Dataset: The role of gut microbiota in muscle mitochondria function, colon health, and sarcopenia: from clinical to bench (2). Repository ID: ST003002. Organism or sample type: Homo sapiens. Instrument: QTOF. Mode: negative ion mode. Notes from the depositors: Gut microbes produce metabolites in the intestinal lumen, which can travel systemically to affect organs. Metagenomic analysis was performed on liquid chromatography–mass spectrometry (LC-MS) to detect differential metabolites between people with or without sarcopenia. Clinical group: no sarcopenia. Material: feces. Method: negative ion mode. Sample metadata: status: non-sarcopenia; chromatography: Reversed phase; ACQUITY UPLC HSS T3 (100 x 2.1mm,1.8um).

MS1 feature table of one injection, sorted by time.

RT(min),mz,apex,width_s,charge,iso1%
1.82,222.039,1.2e3,5,-,-
1.82,228.049,1.1e3,5,-,-
1.82,330.132,9.4e2,3,-,-
1.82,363.925,6.3e2,6,-,-
1.82,430.056,6.2e2,3,-,-
1.82,324.913,6.0e2,4,-,-
1.82,351.131,5.0e2,3,-,-
1.82,409.091,4.3e2,2,-,-
1.82,469.175,4.3e2,3,-,-
1.82,116.072,4.0e2,4,-,-
1.83,418.093,1.0e3,4,-,-
1.83,240.051,8.8e2,10,-,-
1.83,385.117,7.1e2,5,-,-
1.83,283.129,6.7e2,4,-,-
1.83,414.011,6.5e2,5,-,-
1.83,102.986,5.9e2,6,-,-
1.83,502.149,5.4e2,3,-,-
1.83,388.092,5.3e2,3,-,-
1.83,418.902,4.6e2,3,-,-
1.83,460.102,4.0e2,3,-,-
1.83,141.056,3.9e2,4,-,-
1.83,289.942,3.8e2,5,-,-
1.83,111.010,3.7e2,4,-,-
1.83,396.045,3.7e2,2,-,-
1.83,544.159,3.7e2,3,-,-
1.83,421.072,3.5e2,3,-,-
1.83,191.002,3.4e2,4,-,-
1.84,138.020,1.0e3,26,-,-
1.84,309.991,6.4e2,6,-,-
1.84,420.899,4.5e2,5,-,-
1.84,346.950,4.1e2,4,-,-
1.84,160.040,3.8e2,3,-,-
1.84,412.014,1.0e3,5,-,-
1.84,280.043,8.1e2,5,-,-
1.84,384.925,8.0e2,4,-,-
1.84,182.046,7.6e2,6,-,-
1.84,201.030,7.4e2,6,-,-
1.84,254.053,6.1e2,5,-,-
1.84,330.932,4.2e2,6,-,-
1.84,345.999,3.7e2,5,-,-
